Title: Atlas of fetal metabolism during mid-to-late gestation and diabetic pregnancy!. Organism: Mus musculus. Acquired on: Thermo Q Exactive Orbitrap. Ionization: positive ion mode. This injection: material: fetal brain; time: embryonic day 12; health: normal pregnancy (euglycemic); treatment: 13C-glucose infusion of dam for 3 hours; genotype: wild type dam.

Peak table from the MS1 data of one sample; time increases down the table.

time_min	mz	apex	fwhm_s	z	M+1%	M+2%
9.19	261.1195	2.9e4	51	-	-	-
9.19	706.2243	2.3e4	51	-	-	-
9.19	263.0427	2.1e4	16	-	-	-
9.19	286.0277	2.1e4	16	-	-	-
9.19	338.9006	2.0e4	26	-	-	-
9.19	484.1148	1.9e4	16	-	-	-
9.19	246.0356	1.7e4	16	-	-	-
9.19	279.0659	1.7e4	23	-	-	-
9.19	478.8331	1.6e4	19	-	-	-
9.19	436.8641	1.4e4	16	-	-	-
9.19	225.1225	1.0e4	29	-	-	-
9.19	150.0578	8.1e3	26	-	-	-
9.24	171.0048	1.0e5	19	1	17	-
9.24	174.0149	4.8e4	19	-	-	-
9.24	240.9242	4.4e4	29	-	-	-
9.24	188.0312	4.2e4	16	-	-	-
9.24	192.9868	3.4e4	16	-	-	-
9.24	204.0609	2.8e4	19	-	-	-
9.24	332.0524	2.5e4	29	-	-	-
9.24	191.0415	1.9e4	16	-	-	-
9.24	380.8563	1.6e4	16	-	-	-
9.24	195.9969	1.6e4	13	-	-	-
9.24	310.1119	1.3e4	13	-	-	-
9.24	276.0462	1.3e4	13	-	-	-
9.24	338.0138	1.2e4	19	-	-	-
9.24	357.9324	9.0e3	13	-	-	-
9.29	219.0969	3.3e4	23	-	-	-
9.29	273.0358	2.8e4	23	-	-	-
9.29	347.1659	2.5e4	19	-	-	-
9.29	198.9428	2.4e4	29	-	-	-
9.29	303.0461	2.1e4	29	-	-	-
9.29	313.0280	2.1e4	16	-	-	-
9.29	705.9373	1.6e4	42	-	-	-
9.29	346.1230	1.4e4	13	-	-	-
9.29	218.1238	1.3e4	13	-	-	-
9.29	554.0762	1.2e4	13	-	-	-
9.29	206.1018	1.1e4	167	-	-	-
9.29	172.0712	9.6e3	16	-	-	-
9.29	118.0523	9.3e3	32	-	-	-
9.35	231.0103	1.7e5	19	-	-	-
